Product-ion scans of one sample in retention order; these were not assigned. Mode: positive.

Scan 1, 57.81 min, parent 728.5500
364.4477  100, 365.4335  81, 366.4029  22, 388.4420  6, 389.4779  8, 391.4650  24, 392.4778  8, 586.8724  3, 587.7939  94, 588.6744  3, 709.7915  25, 710.7876  21

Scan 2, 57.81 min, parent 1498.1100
94.8910  5, 98.8567  5, 145.9467  5, 146.0397  5, 154.9815  4, 184.0730  100, 185.0763  15, 231.9529  5, 234.0479  4, 260.0112  5, 403.7627  5, 532.8789  6, 552.7849  5, 646.3926  5, 658.5176  7, 1162.9115  7, 1194.3309  6, 1247.1193  9, 1257.2891  6, 1260.8322  7, 1268.4088  12, 1297.0291  12, 1298.8591  15

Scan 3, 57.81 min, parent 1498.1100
363.4235  16, 364.4202  13, 390.4740  21, 391.4499  19, 603.8137  66, 604.7758  100, 605.8135  46, 612.7573  8, 629.8777  16, 630.7826  17, 631.8207  10, 721.9680  10, 722.8501  10, 735.9536  7, 744.7634  50, 745.7996  72, 746.8455  39, 752.8070  60, 753.8323  76, 754.8597  51, 770.9855  12, 771.8390  17, 772.8853  9, 775.8754  7, 776.9145  10, 993.2493  10, 994.1487  15, 995.0748  23

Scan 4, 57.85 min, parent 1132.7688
309.3535  10, 382.6990  13, 443.3679  11, 501.2130  12, 546.3079  14, 555.4771  22, 574.9832  13, 616.1274  36, 620.7789  12, 628.7844  75, 646.8541  96, 777.7498  13, 808.9227  32, 818.6421  26, 837.2415  25, 850.7437  15, 959.4896  17, 971.0105  100, 971.7377  10, 973.0853  22, 987.4176  47, 989.1600  15, 1059.2513  20, 1070.2445  19, 1073.2621  33, 1095.5779  14, 1115.2435  60, 1116.2136  35

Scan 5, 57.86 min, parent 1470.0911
363.3953  5, 390.4600  6, 391.2716  2, 577.7104  9, 585.8192  4, 603.7124  100, 604.6119  4, 629.8314  16, 700.8873  3, 718.7363  4, 720.8455  3, 721.8358  5, 722.9656  5, 726.6818  55, 744.0664  8, 744.7677  65, 752.8104  12, 770.7949  6, 967.0320  13, 991.0685  3, 993.1635  4, 1435.3423  5

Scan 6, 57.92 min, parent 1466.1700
719.9500  4, 720.8478  97, 721.8262  100, 722.8132  19, 734.8058  12, 735.8380  12, 736.8865  2, 744.8568  58, 745.8347  73, 746.8043  22, 747.8269  2, 758.8588  12, 759.8604  15, 760.9570  5, 904.0223  4, 904.9364  6, 927.9030  7, 928.8931  11, 930.0002  4, 1406.5031  8, 1407.5519  3

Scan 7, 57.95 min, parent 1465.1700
718.8336  2, 719.9313  4, 720.8424  100, 721.8109  39, 734.8400  12, 735.9117  3, 744.8166  63, 745.8250  28, 746.8843  4, 758.8325  11, 759.8948  5, 903.8885  6, 927.9332  9, 928.8986  4, 1405.4915  3, 1406.6136  3

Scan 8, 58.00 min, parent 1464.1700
718.7933  8, 719.9417  11, 720.8066  100, 721.6283  6, 734.8480  11, 744.8214  74, 745.8818  10, 746.8824  5, 758.8051  15, 903.9352  5, 927.8687  9, 1405.5186  5

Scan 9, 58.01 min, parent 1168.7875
297.3260  10, 336.1397  9, 405.6635  10, 417.7682  9, 541.2231  9, 561.8403  14, 576.7019  16, 590.5387  14, 622.8362  10, 682.9880  100, 696.8218  19, 709.1773  13, 737.7626  16, 785.1793  22, 826.9033  14, 835.1117  13, 845.0483  64, 851.3141  20, 881.4456  9, 903.0105  21, 992.4785  15, 1007.2122  27, 1027.9895  18, 1041.6534  23, 1093.2581  18, 1117.4739  14, 1138.3176  12, 1151.2688  59

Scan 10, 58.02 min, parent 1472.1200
341.6659  3, 342.7028  4, 364.4238  15, 365.4328  11, 488.5220  3, 586.7726  4, 587.8604  4, 603.8376  79, 604.7402  100, 605.8494  51, 629.9661  6, 631.9315  2, 701.8570  2, 720.7687  4, 726.8708  30, 727.8727  36, 728.8701  24, 743.8470  4, 744.8067  35, 745.7729  62, 746.8860  44, 770.7319  7, 771.8463  3, 772.8336  5, 796.9963  2, 968.2115  13, 969.1501  11, 1331.5879  5

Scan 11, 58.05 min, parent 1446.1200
364.4436  8, 436.4647  3, 577.7154  7, 578.8005  8, 579.7136  3, 603.7068  2, 629.0488  7, 629.7463  100, 676.7573  13, 718.6992  7, 719.7735  5, 720.9641  9, 727.0072  4, 727.8972  5, 728.7765  3, 745.0344  2, 745.6996  2, 769.8183  11, 770.8412  84, 941.9689  3, 993.0853  15, 1305.2548  4

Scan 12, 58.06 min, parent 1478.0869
363.4281  16, 364.4294  26, 389.4713  5, 585.8440  7, 611.8162  11, 709.0348  3, 718.8813  11, 720.7841  15, 722.0212  3, 726.8055  59, 732.8112  21, 733.8778  12, 734.8542  39, 744.8947  35, 745.9218  18, 747.0046  11, 747.9854  2, 748.9080  5, 752.7652  100, 753.5157  3, 758.9220  19, 760.1504  2, 760.8704  14, 774.8865  4, 927.9388  2, 949.1360  5, 975.1189  28, 1419.6405  5

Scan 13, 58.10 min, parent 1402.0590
363.4149  9, 364.3752  36, 535.7834  6, 585.7864  9, 675.1479  2, 676.6609  34, 725.4397  2, 726.7156  100, 899.1411  22, 949.1570  20

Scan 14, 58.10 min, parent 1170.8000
266.3152  17, 505.6071  15, 516.2809  23, 536.8491  22, 567.5449  28, 652.3914  16, 665.0491  22, 666.9268  65, 684.8983  35, 702.4633  15, 788.3075  20, 800.8046  33, 846.0332  22, 846.9154  34, 887.0607  54, 890.4768  77, 915.1573  18, 1008.9679  39, 1030.5464  56, 1091.2439  17, 1095.2808  29, 1104.8578  24, 1110.7140  49, 1113.5858  25, 1114.9159  30, 1129.1846  42, 1152.2350  16, 1153.1454  100

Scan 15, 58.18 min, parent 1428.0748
282.9313  5, 290.3342  4, 339.4128  7, 363.3912  17, 364.4241  29, 390.4404  9, 493.5923  3, 501.3690  2, 561.7115  10, 585.9568  9, 685.0947  3, 702.8070  79, 725.9481  11, 726.7869  100, 728.7468  5, 752.7233  15, 761.3777  2, 925.2106  13, 953.2998  7, 974.9615  10, 984.9822  3, 1042.5388  3, 1210.3240  3, 1303.5151  2, 1340.8861  5, 1344.5776  5, 1348.4097  4, 1403.4283  8

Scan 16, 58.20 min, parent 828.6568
184.1904  20, 185.0190  4, 464.8586  3, 497.3813  3, 587.8745  5, 629.8788  7, 643.8184  100, 644.6422  3, 687.8110  68, 741.8158  7, 768.9675  4, 769.9236  16, 770.8845  55, 785.1368  3, 810.8521  26

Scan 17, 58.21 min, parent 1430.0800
340.4129  4, 364.4061  60, 390.4554  7, 391.4230  4, 561.6586  10, 562.8096  14, 563.9290  5, 586.0221  5, 586.8022  13, 702.3102  8, 703.0444  23, 703.8342  58, 704.8354  42, 709.6960  5, 726.7958  76, 727.8016  100, 728.9049  56, 752.8322  5, 753.9738  5, 925.1512  6, 926.1268  16, 927.0590  16, 949.2505  5, 950.1903  9, 951.2195  10, 976.0356  7, 977.2648  7, 1289.5730  4

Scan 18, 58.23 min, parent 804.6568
152.9969  5, 184.0729  100, 185.0771  12, 186.0771  12, 229.7382  6, 230.1184  5, 235.2561  5, 244.1353  5, 411.7208  5, 463.9818  5, 650.8828  5, 725.3302  5, 730.4543  6, 733.0906  5

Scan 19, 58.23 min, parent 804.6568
184.2201  7, 453.5403  3, 454.5472  3, 455.4692  3, 500.5545  3, 605.8314  7, 619.8263  14, 642.1168  3, 662.5308  2, 663.7726  100, 664.4181  9, 743.8728  3, 745.8455  4, 746.9016  13, 761.5035  2, 786.8103  11, 787.5344  4

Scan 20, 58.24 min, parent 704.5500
95.0856  8, 96.0887  3, 97.1013  3, 109.1014  5, 111.1169  2, 121.1011  3, 123.1166  3, 135.1163  4, 149.1321  2, 184.0729  40, 185.0762  3, 265.2512  4, 266.2834  8, 267.2873  8, 268.2917  2, 293.3035  3, 313.2732  23, 314.2767  33, 315.2796  17, 339.2890  56, 340.2925  100, 341.2950  65, 364.2607  10, 365.2633  15, 366.2657  7, 390.2758  3, 391.2796  4, 392.2798  3

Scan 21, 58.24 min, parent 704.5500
184.1235  3, 364.4225  74, 365.4164  100, 366.4098  55, 390.4006  24, 391.4232  39, 392.4251  21, 685.8243  20, 686.7802  41

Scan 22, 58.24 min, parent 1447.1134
390.3871  5, 504.6898  6, 543.3934  8, 549.5883  5, 561.6212  10, 579.9458  7, 603.7733  73, 604.8079  100, 605.7661  65, 629.6447  6, 630.7645  13, 631.7906  10, 702.6955  35, 703.7039  50, 704.8019  20, 744.8468  59, 745.8475  72, 746.8572  95, 770.8839  20, 772.0302  11, 835.2737  7, 840.0692  13, 845.9491  6, 967.0627  5, 968.2932  7, 969.1581  13, 995.0004  25, 1306.2518  6

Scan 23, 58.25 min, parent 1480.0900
364.4263  17, 391.4839  25, 612.6981  11, 613.8532  10, 719.8789  11, 720.8270  100, 726.9026  50, 727.8359  56, 728.9283  32, 733.8526  10, 734.9211  39, 735.9141  22, 744.8381  9, 745.7791  12, 746.9653  75, 747.9574  15, 749.0270  9, 752.7651  44, 753.8389  62, 754.8234  51, 760.9150  65, 761.8553  18, 774.8128  16, 778.8395  11, 918.0247  14, 943.9323  8, 976.1440  22, 977.1207  35

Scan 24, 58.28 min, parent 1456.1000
340.6798  7, 364.4214  16, 390.4372  41, 391.4315  22, 561.7690  3, 562.8829  7, 611.9001  10, 612.8544  18, 613.8032  8, 701.9294  5, 702.7906  37, 703.7886  38, 704.8622  22, 721.9087  6, 730.8312  6, 734.7134  6, 735.8896  4, 752.8352  65, 753.8392  100, 754.8252  66, 951.1261  4, 952.1185  14, 953.1544  14, 975.1147  7, 976.2347  16, 977.2314  19, 1002.2632  5, 1315.2822  4

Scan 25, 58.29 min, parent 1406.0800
390.4521  6, 391.4371  4, 561.7350  7, 562.7669  18, 563.8026  5, 684.8328  3, 685.7030  4, 686.9050  4, 702.7170  61, 703.7665  100, 704.8373  56, 839.0890  4, 924.9460  5, 926.1332  28, 927.1678  16, 952.2375  3, 952.8832  4, 1265.0392  2

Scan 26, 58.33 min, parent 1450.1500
408.4695  6, 504.5696  41, 506.5876  5, 603.7278  9, 604.9613  13, 605.7944  20, 606.8972  22, 703.8074  6, 704.7615  8, 705.7218  8, 706.7196  20, 721.9533  14, 724.8578  12, 732.8552  21, 744.8523  19, 745.9045  14, 746.8684  51, 747.8682  73, 748.8837  100, 813.7567  6, 889.7463  11, 970.2949  12, 996.2037  8, 1000.9066  5, 1050.5027  7, 1167.9508  11, 1217.8350  5, 1309.5886  11

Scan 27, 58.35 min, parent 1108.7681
212.9597  21, 227.2612  24, 348.2784  13, 356.6653  14, 386.2092  23, 522.5898  59, 532.5251  52, 604.8553  15, 622.9891  100, 626.7898  16, 653.5083  33, 671.6239  25, 775.1211  27, 783.0173  27, 786.1208  22, 829.6097  16, 836.3014  13, 863.3372  15, 872.3999  90, 878.6097  12, 883.3871  20, 910.1111  41, 947.2334  46, 1001.9507  19, 1050.8199  20, 1074.4517  35, 1075.2520  12, 1091.1243  41

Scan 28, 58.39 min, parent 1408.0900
340.7028  5, 365.4211  20, 367.3608  3, 561.7312  3, 562.8223  11, 563.7041  8, 564.9095  8, 686.6415  6, 702.8858  29, 703.7733  56, 704.7826  100, 705.7988  53, 706.8800  17, 812.9221  2, 824.8618  3, 926.1268  6, 927.1027  26, 928.1198  28, 929.1411  12, 1267.5591  3, 1335.6309  2

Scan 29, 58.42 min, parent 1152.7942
245.1260  9, 325.7541  20, 355.0372  9, 426.7950  8, 438.2788  8, 459.1119  8, 488.8093  9, 498.5740  43, 547.8079  11, 551.1702  20, 577.7563  7, 592.4514  10, 649.1379  20, 666.2098  39, 666.8795  100, 699.0249  26, 786.7593  7, 827.5302  13, 828.7075  11, 839.6222  32, 927.5707  12, 951.6129  13, 988.9924  16, 991.1556  29, 1116.3418  12, 1117.9164  9, 1119.8896  7, 1135.4292  46

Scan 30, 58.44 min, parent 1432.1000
365.4364  15, 390.4406  35, 462.9123  4, 463.5286  3, 561.8676  9, 562.7428  7, 586.8063  4, 587.7855  17, 588.8781  17, 589.7659  5, 684.7255  4, 687.8129  3, 703.0225  35, 703.8279  58, 704.8154  43, 710.9232  4, 727.7495  13, 728.8530  56, 729.8478  100, 730.7694  69, 731.8044  9, 951.5986  14, 952.2406  55, 953.1683  44, 953.9530  3, 1191.6392  3, 1276.0582  4, 1291.4121  3

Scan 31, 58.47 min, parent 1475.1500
364.3834  7, 365.3285  6, 561.6627  2, 562.7822  3, 564.7660  2, 629.8176  25, 630.7589  90, 631.7366  100, 632.8481  34, 702.7693  9, 703.7971  13, 704.8060  8, 705.8544  7, 730.5450  3, 747.9858  6, 770.6743  29, 771.8185  71, 772.8286  72, 773.7966  29, 798.9491  5, 839.4536  3, 845.4537  2, 994.0457  5, 995.2380  15, 996.2391  13, 1022.2483  3, 1127.8235  2, 1290.8862  3

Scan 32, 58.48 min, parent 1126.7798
248.8467  9, 283.3484  31, 332.0981  12, 421.4381  11, 474.2664  9, 498.5249  100, 521.5291  11, 564.8627  16, 565.6376  9, 604.5461  9, 623.0170  32, 640.8418  75, 641.7299  16, 672.9427  14, 800.3494  15, 803.0253  26, 814.0752  9, 845.0675  10, 940.6299  12, 965.1841  53, 988.1190  15, 1032.2783  13, 1041.3018  22, 1063.8345  14, 1090.8298  14, 1108.3795  14, 1109.1504  44, 1110.1519  11

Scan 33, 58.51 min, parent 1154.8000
366.1564  9, 435.2293  11, 444.3871  9, 499.4543  15, 535.5038  18, 647.0571  9, 649.0654  14, 658.0328  15, 667.1788  30, 667.8276  20, 668.9917  100, 731.3816  7, 756.4546  7, 790.7070  13, 811.9347  15, 831.1688  7, 832.3885  10, 834.0110  7, 875.6924  7, 888.5272  8, 983.5498  12, 1047.4542  9, 1051.4916  9, 1054.0811  7, 1123.3894  10, 1126.8486  21, 1137.4645  9, 1138.7302  37

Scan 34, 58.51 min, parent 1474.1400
364.3430  6, 365.3095  3, 366.0956  3, 563.7114  2, 605.7985  3, 629.7262  77, 630.7111  100, 631.8356  59, 702.7457  16, 703.8419  19, 704.7534  12, 745.7722  3, 746.8734  2, 770.7426  62, 771.8253  98, 772.8352  56, 994.0833  19, 995.1443  13, 1333.8806  2, 1345.8312  2

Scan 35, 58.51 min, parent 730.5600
184.0730  18, 292.2997  3, 293.3031  4, 339.2891  63, 340.2926  100, 341.2951  55, 390.2759  11, 391.2797  16, 392.2825  9

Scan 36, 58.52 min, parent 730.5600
390.4677  89, 391.4516  100, 392.4378  30, 711.8248  31, 712.8005  20

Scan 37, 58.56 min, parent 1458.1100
390.4513  35, 393.7521  3, 462.4564  2, 464.4817  3, 587.7874  16, 588.7966  10, 589.7783  4, 615.7616  2, 710.9023  3, 711.8198  4, 712.8020  3, 728.8315  55, 729.7737  100, 730.8566  56, 753.8567  2, 754.6516  5, 756.6746  3, 955.2516  4, 976.9626  5, 978.2976  21, 979.1831  18, 1174.0187  2, 1178.6353  2, 1338.0862  4, 1439.5728  5

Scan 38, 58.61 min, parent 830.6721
184.1720  7, 575.8442  6, 645.7397  18, 689.8588  100, 772.0060  2, 772.8776  13, 795.8682  3, 798.9243  4, 812.8905  8

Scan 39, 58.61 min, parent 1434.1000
341.2831  11, 390.4042  29, 391.4459  56, 392.4556  26, 563.2174  12, 563.8422  9, 564.7630  57, 565.7470  21, 588.7127  15, 589.7977  27, 590.8428  9, 591.8033  44, 702.6976  45, 703.7667  30, 704.8865  100, 705.8719  88, 706.7446  37, 715.0054  9, 728.9161  22, 729.8474  98, 730.8695  88, 731.8134  59, 732.8591  57, 733.5240  10, 952.3907  29, 953.6597  37, 954.5006  16, 955.1307  35

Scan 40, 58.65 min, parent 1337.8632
269.9232  4, 566.7462  8, 608.9690  8, 726.2673  3, 733.5166  3, 746.8945  3, 768.9119  6, 770.5255  14, 771.8156  14, 772.9834  100, 787.2000  3, 798.8574  3, 902.6674  3, 954.9581  3, 956.0339  9, 971.2872  4, 1096.9507  6, 1106.2523  3, 1134.1398  3, 1150.3729  6, 1164.4076  4, 1209.8837  6, 1216.0570  3, 1259.9739  3, 1261.1604  5, 1291.7944  3, 1309.5092  6, 1319.5637  6

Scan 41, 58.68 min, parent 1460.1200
342.3581  3, 390.3956  35, 392.4358  13, 393.3283  4, 549.8125  3, 587.7982  5, 588.7776  10, 589.7136  20, 590.8857  6, 591.7403  11, 617.7988  18, 702.9076  4, 712.9241  5, 714.9685  3, 728.8367  40, 729.8298  60, 730.7620  100, 731.8280  58, 732.8281  29, 758.7628  8, 978.3049  8, 979.2023  22, 980.1409  22, 981.1738  18, 1064.2556  4, 1319.5791  2, 1325.1656  3, 1347.2332  4

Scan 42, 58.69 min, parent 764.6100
184.1541  100, 185.1096  31, 186.1077  11, 746.9059  2

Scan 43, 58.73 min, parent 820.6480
104.1069  11, 125.0001  2, 184.0730  100, 185.0759  3, 255.2313  45, 283.2628  67, 311.2940  47, 679.5611  3, 820.6407  8

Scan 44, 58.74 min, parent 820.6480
184.1683  37, 184.9946  3, 284.3329  6, 312.2087  5, 556.6741  3, 633.8105  5, 634.8816  12, 635.8865  48, 661.8428  2, 677.8833  2, 678.8700  3, 679.7976  100, 680.6792  3, 733.8639  3, 761.8395  11, 762.8914  23, 777.8477  9, 786.0184  4, 802.9299  46, 803.8698  4

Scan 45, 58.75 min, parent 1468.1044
377.4641  8, 390.4644  25, 587.7698  12, 588.8209  10, 599.9066  20, 600.7647  12, 706.9075  10, 711.0256  10, 712.1169  6, 720.8989  10, 721.9250  21, 723.0437  7, 728.9215  97, 729.8719  55, 734.8235  6, 739.9979  9, 740.9259  89, 741.8392  100, 742.8934  5, 747.9442  16, 749.1714  12, 762.8275  10, 951.2413  20, 952.2456  21, 989.3016  15, 990.1754  18, 1259.2839  6, 1425.4457  7

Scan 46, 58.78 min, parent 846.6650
104.1070  55, 106.9132  3, 118.1254  2, 173.9198  2, 184.0731  100, 247.0060  2, 409.0313  2, 586.0942  2, 661.6020  4, 744.7849  2, 846.6548  17

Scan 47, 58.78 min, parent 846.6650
184.1809  11, 262.3048  2, 454.4792  3, 659.9022  12, 660.8224  29, 661.8625  100, 684.8944  3, 704.8612  2, 705.9415  10, 728.7794  2, 787.9323  3, 788.9409  51, 828.9724  16

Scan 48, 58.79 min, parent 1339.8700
484.5217  4, 492.2633  5, 567.0380  3, 567.9371  6, 729.0065  3, 747.3203  5, 759.8058  7, 771.8916  26, 772.8411  100, 773.9319  22, 774.8435  7, 787.3861  3, 788.8553  4, 796.8268  3, 840.5885  4, 869.6377  4, 900.5057  3, 909.4127  3, 956.2474  6, 990.8982  8, 1002.0270  7, 1009.2456  5, 1062.0892  4, 1144.8259  13, 1282.0215  4, 1295.0264  4, 1304.2554  7, 1321.8351  4

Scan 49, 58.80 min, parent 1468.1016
363.7024  6, 364.3358  14, 377.4604  16, 378.3593  4, 390.3791  22, 500.4974  3, 587.7904  3, 599.6931  5, 720.7921  13, 721.8593  18, 722.8265  10, 728.7545  62, 735.9083  8, 740.7307  100, 746.8638  18, 747.8370  22, 748.9287  7, 761.9183  4, 762.9161  5, 766.6929  4, 903.9498  3, 929.9463  3, 950.9354  11, 965.0820  4, 989.0603  15, 1159.0298  3, 1407.4905  3, 1408.5797  7

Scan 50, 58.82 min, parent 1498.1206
390.4575  11, 587.6456  3, 629.7358  100, 630.6798  4, 655.7627  23, 728.8253  30, 735.8655  2, 762.8995  3, 769.7504  5, 770.7617  79, 771.3870  2, 796.8337  23, 1019.0397  16, 1357.4807  2

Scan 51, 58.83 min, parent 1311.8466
566.8180  7, 586.4609  3, 603.8138  4, 666.7839  10, 671.6486  4, 679.7527  5, 724.4349  3, 744.9215  29, 746.7776  100, 760.7933  8, 772.0234  8, 773.0891  3, 788.8586  17, 816.9629  3, 828.8297  5, 910.0265  4, 926.0399  5, 971.9435  11, 978.6318  9, 1006.1053  6, 1045.1547  3, 1055.7500  6, 1171.3401  12, 1172.7389  7, 1231.8220  5, 1258.7495  6, 1278.2836  7, 1294.4451  20

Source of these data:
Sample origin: Homo sapiens
Instrument: LTQ Orbitrap Velos
Study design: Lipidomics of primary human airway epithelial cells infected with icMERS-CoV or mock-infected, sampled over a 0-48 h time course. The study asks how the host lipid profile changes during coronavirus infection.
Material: primary human airway epithelial cells
Method: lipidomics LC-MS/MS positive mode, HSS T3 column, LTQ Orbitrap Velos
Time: 12 h
Treatment: icMERS-CoV infection
Dataset: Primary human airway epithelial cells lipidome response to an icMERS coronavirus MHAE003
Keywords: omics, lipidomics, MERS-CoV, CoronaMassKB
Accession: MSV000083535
